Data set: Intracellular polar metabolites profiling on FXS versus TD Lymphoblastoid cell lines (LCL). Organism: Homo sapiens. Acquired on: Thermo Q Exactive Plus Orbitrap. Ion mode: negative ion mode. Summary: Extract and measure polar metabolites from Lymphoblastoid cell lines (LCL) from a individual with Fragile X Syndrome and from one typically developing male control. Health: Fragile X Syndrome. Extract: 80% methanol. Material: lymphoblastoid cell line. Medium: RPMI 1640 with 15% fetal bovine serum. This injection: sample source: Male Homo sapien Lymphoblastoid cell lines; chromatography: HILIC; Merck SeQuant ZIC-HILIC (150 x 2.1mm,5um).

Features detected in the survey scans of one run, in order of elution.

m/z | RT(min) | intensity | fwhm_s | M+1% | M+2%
214.073 | 14.78 | 8.7e4 | 25 | - | -
200.057 | 14.78 | 5.8e4 | 38 | - | -
162.030 | 14.78 | 4.5e4 | 12 | - | -
122.019 | 14.81 | 4.0e4 | 16 | - | -
91.029 | 14.83 | 3.6e5 | 6 | - | -
172.062 | 14.83 | 1.5e5 | 9 | - | -
216.089 | 14.83 | 9.9e4 | 25 | - | -
191.057 | 14.83 | 9.4e4 | 23 | - | -
158.046 | 14.83 | 9.0e4 | 9 | - | -
228.089 | 14.83 | 8.2e4 | 7 | - | -
174.078 | 14.83 | 7.1e4 | 18 | - | -
176.046 | 14.83 | 6.9e4 | 10 | - | -
135.019 | 14.83 | 5.5e4 | 22 | - | -
159.030 | 14.83 | 5.4e4 | 18 | - | -
119.060 | 14.83 | 5.3e4 | 4 | - | -
161.082 | 14.83 | 5.2e4 | 23 | - | -
159.127 | 14.83 | 4.5e4 | 85 | - | -
158.035 | 14.83 | 4.4e4 | 6 | - | -
142.040 | 14.83 | 4.1e4 | 7 | - | -
78.958 | 14.88 | 2.0e5 | 28 | - | -
122.019 | 14.88 | 5.1e4 | 10 | - | -
91.029 | 14.90 | 2.4e5 | 4 | - | -
157.115 | 14.90 | 5.2e4 | 28 | - | -
134.046 | 14.93 | 1.5e5 | 48 | - | -
122.031 | 14.93 | 7.0e4 | 57 | - | -
203.057 | 14.93 | 5.5e4 | 22 | - | -
71.012 | 14.95 | 1.6e5 | 63 | - | -
131.035 | 14.98 | 3.8e5 | 15 | - | -
87.007 | 14.98 | 1.6e5 | 28 | - | -
202.073 | 14.98 | 1.6e5 | 28 | - | -
146.035 | 14.98 | 1.4e5 | 15 | - | -
119.024 | 14.98 | 1.3e5 | 15 | - | -
166.061 | 14.98 | 1.2e5 | 13 | - | -
138.066 | 14.98 | 1.2e5 | 23 | - | -
150.030 | 14.98 | 1.2e5 | 23 | - | -
135.030 | 14.98 | 1.1e5 | 20 | - | -
205.072 | 14.98 | 7.6e4 | 25 | - | -
108.038 | 14.98 | 7.2e4 | 23 | - | -
132.019 | 14.98 | 7.2e4 | 15 | - | -
200.093 | 14.98 | 7.2e4 | 23 | - | -
134.071 | 14.98 | 7.1e4 | 25 | - | -
104.024 | 14.98 | 6.5e4 | 10 | - | -
162.078 | 14.98 | 6.4e4 | 42 | - | -
151.061 | 14.98 | 5.7e4 | 19 | - | -
149.054 | 14.98 | 5.6e4 | 9 | - | -
177.041 | 14.98 | 5.6e4 | 22 | - | -
165.077 | 14.98 | 5.4e4 | 22 | - | -
176.082 | 14.98 | 5.2e4 | 9 | - | -
183.067 | 14.98 | 5.1e4 | 23 | - | -
126.030 | 14.98 | 5.1e4 | 9 | - | -
126.018 | 14.98 | 5.1e4 | 32 | - | -
176.057 | 14.98 | 4.9e4 | 18 | - | -
172.976 | 14.98 | 4.8e4 | 166 | - | -
115.014 | 14.98 | 4.7e4 | 12 | - | -
211.073 | 14.98 | 4.7e4 | 10 | - | -
149.035 | 14.98 | 4.6e4 | 22 | - | -
107.036 | 14.98 | 4.5e4 | 15 | - | -
164.082 | 14.98 | 4.5e4 | 15 | - | -
123.030 | 14.98 | 4.5e4 | 7 | - | -
213.077 | 14.98 | 4.4e4 | 13 | - | -
154.061 | 14.98 | 4.2e4 | 23 | - | -
220.084 | 14.98 | 4.1e4 | 4 | - | -
212.094 | 14.98 | 4.0e4 | 15 | - | -
180.077 | 14.98 | 4.0e4 | 10 | - | -
142.040 | 14.98 | 4.0e4 | 9 | - | -
201.113 | 14.98 | 4.0e4 | 16 | - | -
122.019 | 14.98 | 4.0e4 | 25 | - | -
253.084 | 14.98 | 3.7e4 | 4 | - | -
155.045 | 14.98 | 3.7e4 | 16 | - | -
123.080 | 14.98 | 3.7e4 | 60 | - | -
80.964 | 15.00 | 2.1e5 | 39 | - | -
133.059 | 15.00 | 6.0e4 | 23 | - | -
147.030 | 15.00 | 5.7e4 | 25 | - | -
132.983 | 15.00 | 5.4e4 | 202 | - | -
204.088 | 15.00 | 5.0e4 | 29 | - | -
133.065 | 15.00 | 3.7e4 | 35 | - | -
136.050 | 15.05 | 3.0e5 | 7 | - | -
178.061 | 15.05 | 8.4e4 | 22 | - | -
176.046 | 15.05 | 5.6e4 | 12 | - | -
199.062 | 15.05 | 4.8e4 | 9 | - | -
167.057 | 15.05 | 4.8e4 | 32 | - | -
120.044 | 15.05 | 4.0e4 | 18 | - | -
158.035 | 15.05 | 4.0e4 | 13 | - | -
162.030 | 15.05 | 3.8e4 | 10 | - | -
91.029 | 15.07 | 2.9e5 | 6 | - | -
172.051 | 15.07 | 3.7e4 | 9 | - | -
197.118 | 15.12 | 3.9e4 | 110 | - | -
75.993 | 15.15 | 4.6e4 | 76 | - | -
91.029 | 15.17 | 3.4e5 | 7 | - | -
138.066 | 15.17 | 1.1e5 | 7 | - | -
203.093 | 15.17 | 4.7e4 | 25 | - | -
157.129 | 15.17 | 4.6e4 | 20 | - | -
100.984 | 15.20 | 2.9e5 | 44 | - | -
131.035 | 15.22 | 3.4e5 | 10 | - | -
133.051 | 15.22 | 2.4e5 | 42 | - | -
211.073 | 15.22 | 4.1e4 | 9 | - | -
158.035 | 15.25 | 4.8e4 | 15 | - | -
177.041 | 15.25 | 4.6e4 | 16 | - | -
149.054 | 15.25 | 4.3e4 | 7 | - | -
120.044 | 15.25 | 3.7e4 | 20 | - | -
105.988 | 15.27 | 2.9e5 | 34 | - | -
168.102 | 15.27 | 4.3e4 | 29 | - | -
132.019 | 15.29 | 6.0e4 | 15 | - | -
161.082 | 15.29 | 5.4e4 | 15 | - | -
163.075 | 15.29 | 4.5e4 | 130 | - | -
142.040 | 15.29 | 4.3e4 | 10 | - | -
151.039 | 15.32 | 4.3e4 | 29 | - | -
157.129 | 15.32 | 4.1e4 | 16 | - | -
157.116 | 15.34 | 5.0e4 | 20 | - | -
136.050 | 15.37 | 2.2e5 | 4 | - | -
131.035 | 15.39 | 2.4e5 | 9 | - | -
78.958 | 15.39 | 1.4e5 | 6 | - | -
158.892 | 15.44 | 3.7e4 | 25 | - | -
115.039 | 15.49 | 3.6e5 | 88 | - | -
119.035 | 15.49 | 4.4e4 | 7 | - | -
108.019 | 15.51 | 3.1e5 | 7 | - | -
90.970 | 15.51 | 2.9e5 | 67 | - | -
124.050 | 15.51 | 2.7e5 | 7 | - | -
93.008 | 15.51 | 2.6e5 | 7 | - | -
202.073 | 15.51 | 1.9e5 | 7 | - | -
160.051 | 15.51 | 1.8e5 | 7 | - | -
94.003 | 15.51 | 1.8e5 | 6 | - | -
152.045 | 15.51 | 1.6e5 | 9 | - | -
172.062 | 15.51 | 1.6e5 | 6 | - | -
184.062 | 15.51 | 1.4e5 | 6 | - | -
116.024 | 15.51 | 1.3e5 | 6 | - | -
144.056 | 15.51 | 1.2e5 | 6 | - | -
138.066 | 15.51 | 1.2e5 | 7 | - | -
146.071 | 15.51 | 1.2e5 | 6 | - | -
160.062 | 15.51 | 1.0e5 | 7 | - | -
108.055 | 15.51 | 1.0e5 | 6 | - | -
84.019 | 15.51 | 9.1e4 | 6 | - | -
200.057 | 15.51 | 8.6e4 | 6 | - | -
147.030 | 15.51 | 8.5e4 | 6 | - | -
205.072 | 15.51 | 8.4e4 | 6 | - | -
146.054 | 15.51 | 8.2e4 | 6 | - | -
191.093 | 15.51 | 8.0e4 | 6 | - | -
135.055 | 15.51 | 7.8e4 | 7 | - | -
225.089 | 15.51 | 7.8e4 | 6 | - | -
199.062 | 15.51 | 7.8e4 | 6 | - | -
98.035 | 15.51 | 7.6e4 | 7 | - | -
183.067 | 15.51 | 7.4e4 | 6 | - | -
135.019 | 15.51 | 7.3e4 | 6 | - | -
135.066 | 15.51 | 6.5e4 | 6 | - | -
204.088 | 15.51 | 6.4e4 | 6 | - | -
104.024 | 15.51 | 6.3e4 | 6 | - | -
126.030 | 15.51 | 6.3e4 | 7 | - | -
212.094 | 15.51 | 6.2e4 | 6 | - | -
149.035 | 15.51 | 6.1e4 | 6 | - | -
203.057 | 15.51 | 6.1e4 | 6 | - | -
164.082 | 15.51 | 5.9e4 | 7 | - | -
229.084 | 15.51 | 5.8e4 | 9 | - | -
141.029 | 15.51 | 5.7e4 | 13 | - | -
153.029 | 15.51 | 5.7e4 | 7 | - | -
165.041 | 15.51 | 5.3e4 | 7 | - | -
158.035 | 15.51 | 5.1e4 | 6 | - | -
185.046 | 15.51 | 5.0e4 | 6 | - | -
149.054 | 15.51 | 4.6e4 | 6 | - | -
240.089 | 15.51 | 4.3e4 | 7 | - | -
122.019 | 15.51 | 4.3e4 | 48 | - | -
139.014 | 15.51 | 4.2e4 | 7 | - | -
164.057 | 15.51 | 3.7e4 | 6 | - | -
123.019 | 15.54 | 1.2e5 | 7 | - | -
137.046 | 15.54 | 9.6e4 | 6 | - | -
151.061 | 15.54 | 6.2e4 | 6 | - | -
165.077 | 15.54 | 5.9e4 | 6 | - | -
72.992 | 15.54 | 5.3e4 | 19 | - | -
148.062 | 15.54 | 5.0e4 | 6 | - | -
126.018 | 15.54 | 4.9e4 | 19 | - | -
129.029 | 15.54 | 4.3e4 | 7 | - | -
84.027 | 15.54 | 4.2e4 | 6 | - | -
122.043 | 15.54 | 3.8e4 | 15 | - | -
244.084 | 15.56 | 4.5e4 | 9 | - | -
157.117 | 15.56 | 4.2e4 | 9 | - | -
161.913 | 15.59 | 2.4e5 | 112 | - | -
157.116 | 15.59 | 5.3e4 | 34 | - | -
73.028 | 15.61 | 3.3e5 | 55 | - | -
156.066 | 15.61 | 3.8e4 | 61 | - | -
84.019 | 15.63 | 7.5e4 | 15 | - | -
228.089 | 15.66 | 1.0e5 | 4 | - | -
191.093 | 15.66 | 8.5e4 | 9 | - | -
174.078 | 15.66 | 8.4e4 | 9 | - | -
161.082 | 15.66 | 8.2e4 | 9 | - | -
203.057 | 15.66 | 7.7e4 | 10 | - | -
132.019 | 15.66 | 6.6e4 | 9 | - | -
169.051 | 15.66 | 6.5e4 | 9 | - | -
117.020 | 15.66 | 6.4e4 | 9 | - | -
212.093 | 15.66 | 6.2e4 | 9 | - | -
94.040 | 15.66 | 5.8e4 | 9 | - | -
213.089 | 15.66 | 5.8e4 | 13 | - | -
219.088 | 15.66 | 5.5e4 | 9 | - | -
168.040 | 15.66 | 5.1e4 | 13 | - | -
158.035 | 15.66 | 5.0e4 | 13 | - | -
119.060 | 15.66 | 4.8e4 | 10 | - | -
180.077 | 15.66 | 4.7e4 | 7 | - | -
142.040 | 15.66 | 4.7e4 | 13 | - | -
217.073 | 15.66 | 4.6e4 | 9 | - | -
158.071 | 15.66 | 4.4e4 | 13 | - | -
189.041 | 15.66 | 4.3e4 | 15 | - | -
123.038 | 15.66 | 4.2e4 | 7 | - | -
